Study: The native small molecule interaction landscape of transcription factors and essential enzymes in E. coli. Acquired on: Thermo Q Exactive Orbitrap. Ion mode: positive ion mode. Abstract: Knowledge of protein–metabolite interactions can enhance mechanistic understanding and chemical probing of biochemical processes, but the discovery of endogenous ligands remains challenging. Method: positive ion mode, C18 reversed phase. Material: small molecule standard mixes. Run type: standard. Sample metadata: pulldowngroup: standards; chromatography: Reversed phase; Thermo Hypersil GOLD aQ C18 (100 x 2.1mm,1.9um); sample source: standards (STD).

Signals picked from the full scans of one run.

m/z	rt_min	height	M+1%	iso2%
535.434	6.66	4.5e4	-	-
425.324	6.66	4.1e4	-	-
423.130	6.67	5.7e4	-	-
205.970	6.67	5.0e4	-	-
437.311	6.69	1.9e5	29	-
456.346	6.69	1.7e5	-	-
429.239	6.69	1.5e5	-	-
414.347	6.69	8.2e4	-	-
443.354	6.69	6.9e4	-	-
445.243	6.69	6.7e4	-	-
223.133	6.69	5.0e4	-	-
452.329	6.69	4.9e4	-	-
423.327	6.70	2.0e5	-	-
181.049	6.70	2.0e5	-	-
150.026	6.70	2.0e5	-	-
518.233	6.70	1.6e5	-	-
532.212	6.70	1.4e5	-	-
464.373	6.70	1.4e5	33	-
261.148	6.70	1.3e5	-	-
449.336	6.70	1.1e5	-	-
489.214	6.70	8.0e4	-	-
467.353	6.70	8.0e4	-	-
397.291	6.70	6.7e4	-	-
334.171	6.70	4.3e4	-	-
374.362	6.72	7.9e4	-	-
421.329	6.72	6.4e4	-	-
642.209	6.72	5.9e4	-	-
410.313	6.72	4.0e4	-	-
357.354	6.72	4.0e4	-	-
370.321	6.74	1.4e5	-	-
259.190	6.74	1.2e5	-	-
546.488	6.74	7.8e4	-	-
455.355	6.74	7.7e4	-	-
387.328	6.74	6.6e4	-	-
363.324	6.74	4.7e4	-	-
241.180	6.74	3.7e4	-	-
185.153	6.74	3.6e4	-	-
445.119	6.75	1.4e5	42	-
158.964	6.75	1.0e5	-	-
373.098	6.75	7.9e4	-	-
